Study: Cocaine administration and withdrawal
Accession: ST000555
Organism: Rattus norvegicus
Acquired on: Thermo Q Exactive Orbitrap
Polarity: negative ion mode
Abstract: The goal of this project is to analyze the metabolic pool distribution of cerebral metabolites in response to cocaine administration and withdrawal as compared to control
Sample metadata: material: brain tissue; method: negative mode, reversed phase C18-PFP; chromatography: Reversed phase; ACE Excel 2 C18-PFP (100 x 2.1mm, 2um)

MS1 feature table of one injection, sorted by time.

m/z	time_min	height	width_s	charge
731.1	2.94	7.6e3	3	-
884.4	2.94	7.3e3	4	-
920.2	2.94	6.4e3	2	-
992.6	2.94	6.1e3	4	1
729.1	2.94	5.7e3	5	-
381.9	2.95	1.7e4	4	1
747.2	2.95	1.4e4	5	-
458.0	2.95	8.5e3	5	-
788.0	2.95	7.2e3	2	-
559.4	2.96	9.4e3	3	-
888.6	2.96	6.8e3	4	1
603.9	2.96	6.6e3	3	-
767.0	2.96	9.6e3	3	1
384.0	2.96	9.4e3	3	-
765.0	2.96	9.0e3	3	1
958.4	2.96	5.7e3	1	-
424.3	2.97	5.9e3	3	-
781.3	2.97	5.7e3	2	1
758.1	2.98	1.1e4	2	-
642.5	2.98	8.3e3	3	-
777.0	2.99	7.3e3	3	-
848.7	2.99	7.2e3	3	-
705.0	2.99	2.4e4	2	1
287.1	2.99	2.0e4	2	1
241.1	2.99	1.8e4	2	-
759.2	2.99	1.2e4	2	1
271.2	2.99	1.2e4	3	-
242.2	2.99	9.2e3	2	-
790.0	2.99	7.2e3	4	-
789.1	2.99	5.9e3	5	-
411.1	2.99	5.9e3	4	-
773.1	3.00	3.8e4	2	1
903.8	3.00	3.5e4	2	1
750.3	3.00	3.4e4	4	-
377.2	3.00	2.8e4	2	1
770.4	3.00	1.6e4	2	1
775.1	3.00	1.5e4	2	1
602.9	3.00	6.9e3	2	-
397.2	3.01	1.1e4	3	-
338.3	3.01	7.9e3	3	-
306.2	3.01	7.8e3	2	-
846.9	3.02	1.4e4	4	-
372.1	3.02	1.2e4	3	-
374.2	3.02	1.1e4	2	-
963.9	3.02	7.8e3	2	-
604.0	3.02	6.2e3	2	1
868.9	3.02	5.7e3	4	1
253.2	3.02	1.9e4	2	-
465.2	3.02	1.6e4	2	1
493.2	3.02	7.2e3	2	-
888.4	3.03	7.8e3	3	-
713.5	3.03	5.8e3	2	1
504.2	3.04	5.7e3	2	1
373.1	3.05	1.4e4	4	-
309.1	3.05	1.4e4	2	1
507.3	3.05	7.2e3	3	-
283.1	3.06	2.4e4	2	1
575.1	3.06	8.4e3	2	-
846.4	3.06	7.6e3	5	-
553.2	3.06	1.6e4	1	1
638.9	3.06	1.6e4	2	1
348.9	3.06	1.3e4	3	-
881.1	3.06	1.0e4	3	-
736.8	3.06	8.8e3	2	-
625.6	3.06	6.8e3	3	-
844.6	3.06	6.0e3	3	-
473.2	3.06	5.8e3	8	-
224.0	3.07	1.5e4	2	-
880.6	3.07	1.1e4	3	-
879.8	3.07	8.7e3	3	-
439.2	3.07	8.6e3	1	-
287.2	3.07	7.8e3	2	-
470.6	3.07	7.4e3	3	-
970.0	3.07	6.4e3	3	-
603.4	3.07	6.3e3	3	-
971.3	3.07	5.8e3	4	-
740.1	3.10	8.3e3	1	-
666.6	3.10	1.8e4	2	-
889.7	3.10	1.0e4	2	-
619.3	3.11	3.2e4	4	1
312.2	3.11	1.2e4	2	-
225.2	3.11	1.0e4	4	-
432.3	3.11	9.9e3	2	1
739.3	3.11	7.8e3	4	-
791.7	3.11	7.2e3	3	1
891.1	3.11	6.2e3	5	-
768.0	3.11	6.1e3	4	-
327.3	3.11	5.9e3	1	-
882.9	3.11	5.7e3	4	1
629.8	3.12	3.7e4	1	-
511.0	3.12	3.6e4	3	1
998.7	3.12	3.4e4	2	1
752.0	3.12	2.6e4	2	1
775.8	3.12	2.0e4	2	1
996.9	3.12	1.7e4	3	-
789.9	3.12	1.7e4	2	1
229.2	3.12	1.6e4	2	-
787.7	3.12	1.4e4	3	1
756.0	3.12	1.2e4	2	1
190.1	3.12	1.2e4	2	1
777.8	3.12	1.1e4	2	1
354.1	3.12	1.0e4	5	1
750.0	3.12	9.4e3	2	-
632.7	3.12	9.0e3	5	-
818.7	3.12	8.9e3	2	-
773.2	3.12	8.7e3	5	-
585.2	3.12	8.3e3	3	-
667.3	3.12	8.1e3	3	-
300.2	3.12	7.9e3	3	-
895.3	3.12	6.5e3	3	-
627.8	3.12	3.5e4	2	1
754.0	3.12	3.1e4	2	1
996.6	3.12	2.2e4	4	1
773.8	3.12	2.2e4	2	1
414.2	3.12	1.9e4	4	-
545.1	3.12	8.8e3	4	1
385.1	3.12	8.7e3	4	-
471.0	3.12	8.6e3	3	-
770.0	3.12	8.0e3	1	-
524.9	3.12	7.4e3	2	-
615.0	3.12	7.1e3	4	1
857.7	3.12	6.6e3	2	-
527.1	3.12	6.5e3	6	-
700.8	3.13	2.1e4	2	1
702.9	3.13	1.9e4	3	1
793.2	3.13	1.1e4	2	-
771.9	3.13	8.4e3	3	-
253.2	3.13	7.0e3	6	-
235.1	3.13	6.4e3	2	-
830.2	3.13	6.0e3	4	1
592.1	3.13	5.9e3	6	-
642.5	3.13	5.8e3	2	1
459.2	3.13	5.7e3	5	-
741.0	3.14	9.9e3	3	1
326.0	3.14	8.7e3	4	-
328.0	3.14	8.7e3	4	-
795.0	3.14	8.6e3	3	1
588.6	3.14	6.9e3	1	-
700.1	3.14	6.7e3	2	-
550.2	3.14	6.1e3	3	-
488.2	3.15	2.0e4	1	-
458.1	3.15	1.8e4	3	-
994.9	3.15	1.5e4	2	-
956.8	3.15	7.7e3	3	-
500.2	3.15	5.7e3	6	-
319.1	3.15	5.7e3	3	-
717.4	3.16	1.8e4	3	1
605.1	3.17	7.5e3	3	-
223.2	3.17	6.7e3	3	-
431.2	3.19	2.9e4	2	1
552.8	3.19	6.3e3	1	-
739.9	3.21	1.0e4	2	-
691.4	3.21	8.2e3	3	-
922.3	3.21	6.3e3	3	1
285.1	3.22	1.1e4	2	-
974.2	3.22	9.3e3	3	1
488.2	3.22	1.4e4	2	-
376.1	3.23	8.8e3	2	-
962.7	3.23	6.1e3	5	-
951.7	3.24	1.8e4	3	-
965.1	3.24	1.1e4	4	-
962.1	3.24	7.6e3	5	-
952.3	3.24	6.8e3	4	-
965.4	3.25	1.4e4	4	-
458.2	3.25	1.1e4	3	-
403.2	3.25	8.6e3	2	1
320.0	3.25	7.6e3	2	-
636.3	3.25	7.0e3	4	1
951.3	3.25	6.7e3	3	-
695.0	3.26	2.2e4	3	1
926.6	3.26	1.1e4	4	-
346.2	3.26	8.9e3	2	1
742.9	3.26	6.8e3	3	-
359.1	3.27	1.8e4	2	1
409.3	3.27	1.6e4	2	1
281.2	3.27	1.3e4	2	-
926.9	3.27	9.9e3	3	1
190.1	3.27	8.5e3	3	-
967.3	3.27	7.5e3	2	1
742.3	3.27	1.4e4	1	-
989.9	3.27	7.8e3	4	-
941.3	3.27	6.6e3	4	-
801.0	3.27	6.2e3	3	1
390.2	3.28	1.2e4	2	-
702.5	3.29	6.6e3	1	-
914.3	3.29	6.5e3	3	-
341.2	3.29	6.4e3	5	-
263.2	3.29	6.4e3	2	-
745.8	3.30	1.8e4	2	-
197.0	3.30	9.1e3	3	-
322.2	3.30	6.7e3	2	-
638.1	3.31	7.4e3	3	-
333.1	3.31	6.2e3	3	-
994.5	3.31	6.0e3	2	1
844.7	3.31	5.8e3	4	-
407.2	3.31	6.0e3	3	-
476.2	3.32	1.6e4	2	1
243.1	3.32	1.0e4	2	-
745.4	3.32	9.1e3	2	-
787.3	3.32	7.4e3	2	1
240.1	3.32	7.2e3	3	-
708.5	3.32	7.0e3	4	1
780.5	3.33	7.1e3	2	1
588.0	3.33	6.2e3	2	-
815.5	3.33	5.8e3	1	-
987.6	3.34	9.4e3	3	1
987.1	3.34	5.7e3	5	-
986.6	3.35	9.2e3	4	-
850.7	3.35	6.4e3	4	1
719.5	3.35	6.1e3	2	-
350.2	3.35	3.8e4	2	1
304.1	3.35	2.9e4	2	1
405.2	3.35	1.2e4	2	1
372.2	3.35	6.3e3	3	-
326.3	3.35	5.8e3	3	-
756.6	3.36	2.0e4	3	-
493.3	3.36	9.7e3	3	-
720.4	3.37	9.3e3	2	-
359.3	3.37	8.9e3	3	-
895.9	3.37	6.0e3	5	-
460.3	3.38	2.1e4	2	1
292.2	3.38	1.8e4	2	1
190.0	3.38	8.2e3	2	1
409.3	3.38	7.9e3	2	-
770.4	3.38	6.8e3	4	-
796.7	3.39	1.8e4	3	1
935.2	3.39	1.6e4	4	1
633.4	3.39	1.5e4	4	1
720.6	3.39	2.0e4	2	1
322.2	3.39	1.4e4	2	-
390.2	3.39	6.9e3	2	-
379.2	3.39	6.8e3	3	-
540.2	3.40	1.8e4	3	-
605.1	3.40	9.6e3	3	1
945.9	3.40	6.2e3	2	-
488.3	3.41	1.2e4	2	1
931.8	3.42	8.4e3	3	1
393.2	3.42	6.7e3	3	1
810.1	3.42	5.6e3	3	-
281.1	3.43	2.1e4	2	1
692.6	3.43	5.9e3	2	-
819.2	3.43	5.8e3	3	-
903.1	3.43	5.7e3	2	1
783.3	3.43	2.3e4	3	1
324.3	3.43	2.2e4	2	1
787.6	3.43	9.1e3	3	-
788.7	3.43	9.0e3	3	1
931.1	3.43	7.7e3	3	-
619.5	3.43	6.3e3	3	-
788.0	3.44	9.0e3	5	-
591.2	3.44	6.0e3	3	1
774.2	3.45	1.3e4	3	-
800.0	3.45	6.3e3	4	-
905.9	3.46	1.7e4	3	1
381.3	3.46	1.6e4	2	1
908.2	3.46	1.4e4	5	-
979.3	3.46	1.2e4	3	-
978.3	3.46	1.2e4	3	-
924.7	3.46	1.0e4	3	-
947.7	3.46	9.4e3	2	-
989.7	3.46	8.6e3	2	1
577.5	3.46	7.8e3	3	-
129.1	3.46	7.1e3	5	-
945.0	3.46	6.3e3	3	-
953.7	3.46	6.2e3	3	-
966.7	3.46	6.2e3	3	1
752.3	3.46	5.9e3	2	-
925.6	3.46	2.7e4	2	1
907.7	3.46	1.1e4	5	-
906.4	3.46	9.7e3	4	1
809.5	3.46	6.8e3	3	1
953.0	3.46	6.5e3	8	-
961.6	3.46	5.8e3	3	1
824.8	3.47	3.0e4	2	1
659.7	3.47	1.9e4	2	-
433.3	3.47	7.4e3	2	1
443.4	3.47	7.1e3	2	1
851.5	3.47	6.0e3	2	-
792.1	3.48	1.9e4	3	1
763.9	3.48	9.8e3	2	-
493.4	3.48	9.8e3	2	1
593.7	3.48	8.4e3	4	-
491.4	3.48	8.1e3	2	1
996.5	3.48	8.0e3	5	-
350.2	3.48	6.6e3	2	-
195.1	3.49	1.1e4	4	-
386.3	3.49	1.0e4	2	1
938.4	3.49	9.0e3	2	1
792.6	3.49	8.1e3	5	-
477.2	3.49	7.3e3	4	1
801.8	3.50	1.2e4	4	-
328.3	3.50	8.7e3	3	-
887.8	3.50	7.5e3	3	-
323.2	3.50	7.4e3	3	-
239.1	3.50	5.8e3	5	-
870.4	3.51	1.2e4	2	-
759.0	3.51	9.7e3	3	-
993.4	3.51	9.0e3	3	1
799.2	3.51	6.6e3	4	-
801.5	3.51	1.8e4	3	-
375.1	3.52	1.3e4	2	-
679.7	3.52	7.9e3	2	-
749.4	3.52	6.0e3	3	-
618.9	3.53	2.6e4	2	1
849.6	3.53	1.3e4	4	-
415.2	3.53	8.3e3	2	-
872.8	3.54	2.2e4	3	1
708.4	3.54	1.5e4	2	-
207.2	3.54	1.0e4	2	-
377.1	3.54	8.8e3	2	-
682.5	3.54	5.8e3	4	-
630.8	3.54	5.8e3	3	-
654.4	3.55	1.4e4	2	-
848.6	3.55	8.3e3	3	-
344.1	3.56	7.9e3	2	-
304.2	3.56	6.5e3	2	1
997.4	3.58	1.7e4	3	1
375.1	3.58	1.2e4	2	1
755.8	3.58	1.2e4	2	-
944.3	3.58	1.0e4	3	1
748.3	3.59	3.6e4	3	-
598.3	3.59	1.9e4	2	1
998.0	3.59	1.1e4	4	-
747.6	3.59	8.9e3	4	-
372.2	3.59	8.8e3	2	-
677.3	3.59	6.5e3	4	-
892.2	3.59	6.0e3	2	1
639.0	3.60	3.4e4	2	1
487.4	3.60	2.2e4	2	1
473.4	3.60	8.9e3	2	-
527.2	3.60	2.0e4	3	1
879.8	3.60	9.7e3	5	1
929.5	3.60	6.6e3	6	-
457.2	3.61	3.1e4	2	1
489.3	3.61	6.6e3	2	-
880.2	3.62	1.5e4	3	1
865.7	3.62	7.8e3	4	-
960.5	3.62	5.8e3	6	-
945.1	3.63	3.8e4	3	-
865.1	3.63	1.2e4	2	1
582.6	3.63	8.8e3	3	-
934.5	3.63	8.5e3	5	1
794.7	3.64	3.3e4	2	-
742.3	3.64	1.4e4	2	-
628.8	3.64	9.5e3	3	-
816.2	3.64	9.1e3	3	-
980.9	3.64	7.6e3	3	1
983.8	3.64	7.0e3	4	1
996.4	3.64	6.0e3	3	-
838.8	3.64	6.0e3	2	1
816.9	3.64	5.7e3	2	-
758.3	3.65	1.8e4	3	1
568.5	3.65	1.3e4	3	-
927.9	3.65	1.2e4	3	-
805.8	3.65	9.9e3	3	-
679.6	3.65	6.0e3	2	-
227.1	3.65	6.9e3	3	-
569.2	3.65	6.3e3	4	-
243.2	3.65	6.2e3	4	1
633.3	3.65	6.0e3	3	-
796.3	3.65	5.8e3	3	-
828.2	3.66	8.6e3	2	-
271.0	3.66	7.1e3	3	-
991.3	3.66	6.8e3	3	-
898.6	3.67	1.7e4	3	-
981.3	3.67	8.3e3	5	-
955.4	3.67	7.7e3	3	-
654.4	3.67	7.5e3	4	-
953.1	3.67	7.0e3	3	-
722.3	3.67	6.7e3	3	-
903.5	3.68	1.8e4	3	1
428.3	3.68	1.2e4	5	1
899.2	3.68	1.1e4	3	-
856.9	3.68	1.1e4	4	-
926.7	3.68	9.3e3	6	-
653.6	3.68	7.5e3	4	-
937.9	3.69	1.0e4	5	1
728.8	3.69	1.0e4	3	-
408.2	3.69	8.2e3	2	-
143.1	3.69	1.9e4	3	-
405.3	3.69	1.5e4	3	1
944.6	3.69	1.4e4	3	1
728.3	3.69	1.1e4	3	-
669.3	3.69	8.1e3	3	1
197.1	3.69	7.9e3	3	-
430.4	3.69	7.2e3	6	-
853.1	3.71	5.9e3	4	-
694.5	3.72	2.5e4	3	-
969.3	3.72	2.2e4	3	-
879.3	3.72	1.7e4	3	1
581.3	3.72	1.3e4	3	-
777.4	3.73	2.5e4	2	-
745.3	3.73	2.0e4	2	1
982.2	3.73	8.3e3	2	1
890.0	3.73	5.8e3	3	-
905.3	3.74	2.1e4	3	1
805.9	3.74	9.2e3	3	1
778.0	3.74	7.4e3	5	-
881.7	3.74	7.2e3	4	-
463.4	3.74	5.9e3	7	-
